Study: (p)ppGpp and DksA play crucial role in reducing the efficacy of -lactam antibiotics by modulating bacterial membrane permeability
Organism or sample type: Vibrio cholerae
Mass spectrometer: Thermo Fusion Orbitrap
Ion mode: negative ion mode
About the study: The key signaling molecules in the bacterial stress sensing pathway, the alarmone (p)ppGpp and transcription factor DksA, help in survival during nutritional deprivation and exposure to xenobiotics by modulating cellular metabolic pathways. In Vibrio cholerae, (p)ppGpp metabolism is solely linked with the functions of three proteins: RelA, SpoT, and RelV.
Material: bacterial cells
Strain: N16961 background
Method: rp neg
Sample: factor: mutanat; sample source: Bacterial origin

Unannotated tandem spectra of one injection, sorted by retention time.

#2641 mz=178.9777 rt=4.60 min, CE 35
61.366/16
64.880/16
78.861/18
90.998/100
98.378/18
113.309/19
122.397/16
131.764/16
134.987/84
173.545/28

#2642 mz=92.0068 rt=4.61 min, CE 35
50.992/94
52.515/84
54.624/100
57.881/83
72.988/95
76.719/80
77.309/80
89.018/95

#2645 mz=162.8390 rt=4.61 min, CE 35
61.988/59
64.946/38
66.050/40
118.992/65
144.051/46
162.838/100

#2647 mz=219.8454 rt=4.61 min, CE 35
51.149/97
62.586/83
74.998/96
80.661/93
91.809/100
107.249/87
111.197/93
118.902/90
153.605/100
194.327/94

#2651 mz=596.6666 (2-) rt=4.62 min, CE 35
78.959/96
111.020/16
158.925/50
272.957/26
384.985/22
402.995/61
442.193/12
596.666/100
603.263/16
789.334/21

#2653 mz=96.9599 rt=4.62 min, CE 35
78.959/93
79.957/31
96.960/100

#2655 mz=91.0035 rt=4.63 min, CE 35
71.090/97
78.962/90
85.375/90
86.361/88
88.489/100

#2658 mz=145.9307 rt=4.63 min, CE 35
51.587/25
61.988/100
65.995/25
68.120/27
103.936/26

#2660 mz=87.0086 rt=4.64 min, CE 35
61.983/99
68.795/100
69.977/88
71.971/89
74.378/88
79.805/92
80.345/95
81.846/92

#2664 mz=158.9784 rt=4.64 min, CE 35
68.995/26
86.994/13
96.872/11
102.988/100
130.983/53

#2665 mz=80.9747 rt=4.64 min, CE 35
56.467/81
67.803/89
68.345/90
73.970/100
77.503/96

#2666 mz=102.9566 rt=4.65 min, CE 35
52.192/88
56.921/85
57.919/81
59.741/77
60.465/89
61.039/100
86.619/91
92.709/96

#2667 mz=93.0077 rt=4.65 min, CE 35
59.994/99
61.481/99
62.591/92
63.759/88
73.147/97
73.526/100
81.245/99

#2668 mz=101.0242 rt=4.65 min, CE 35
51.046/90
89.953/100
94.052/90
101.024/100

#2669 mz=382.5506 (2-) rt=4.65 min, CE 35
78.306/12
78.959/100
96.969/11
134.047/45
139.896/10
210.656/10
211.000/15
339.080/12
542.191/14
686.142/15

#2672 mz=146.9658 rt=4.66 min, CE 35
61.988/100

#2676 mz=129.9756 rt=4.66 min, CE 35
61.988/100

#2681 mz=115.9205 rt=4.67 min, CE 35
57.890/37
58.078/38
74.024/51
93.125/37
99.925/100
115.920/59

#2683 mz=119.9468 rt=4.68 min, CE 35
52.117/10
60.479/9
61.988/100
74.784/8
85.543/9
90.055/8
94.137/7

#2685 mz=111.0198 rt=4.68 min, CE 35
67.926/90
71.966/94
78.046/100
111.019/99

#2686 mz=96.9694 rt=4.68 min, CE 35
55.000/7
78.959/100
79.957/53

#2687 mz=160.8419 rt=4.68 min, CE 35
61.988/44
92.928/37
94.990/36
104.986/62
140.943/40
149.983/55
149.990/40
150.004/47
160.842/100

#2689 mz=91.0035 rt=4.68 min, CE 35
50.142/85
50.587/78
54.805/100
62.700/94
63.047/81

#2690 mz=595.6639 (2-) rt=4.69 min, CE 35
78.959/44
111.020/13
158.925/25
272.957/18
384.984/13
402.995/28
586.658/9
595.663/100
603.263/14
788.332/10

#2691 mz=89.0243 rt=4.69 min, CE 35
55.129/19
79.877/17
89.024/100

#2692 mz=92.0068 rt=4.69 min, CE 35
59.080/100
71.414/77
77.089/87

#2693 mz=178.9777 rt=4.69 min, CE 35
86.867/19
90.998/100
120.035/14
122.959/19
134.988/75
146.925/20

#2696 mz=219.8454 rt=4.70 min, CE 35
129.867/81
170.928/79
189.842/76
219.845/100

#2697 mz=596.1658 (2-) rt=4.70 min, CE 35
78.959/78
96.969/20
111.019/16
158.925/47
272.957/30
384.985/31
402.994/48
442.193/23
596.165/100
603.263/21

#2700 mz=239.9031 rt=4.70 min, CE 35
60.042/100
96.491/87
97.356/81
100.927/75
115.318/77
127.632/93
160.226/83
180.637/84
221.843/87
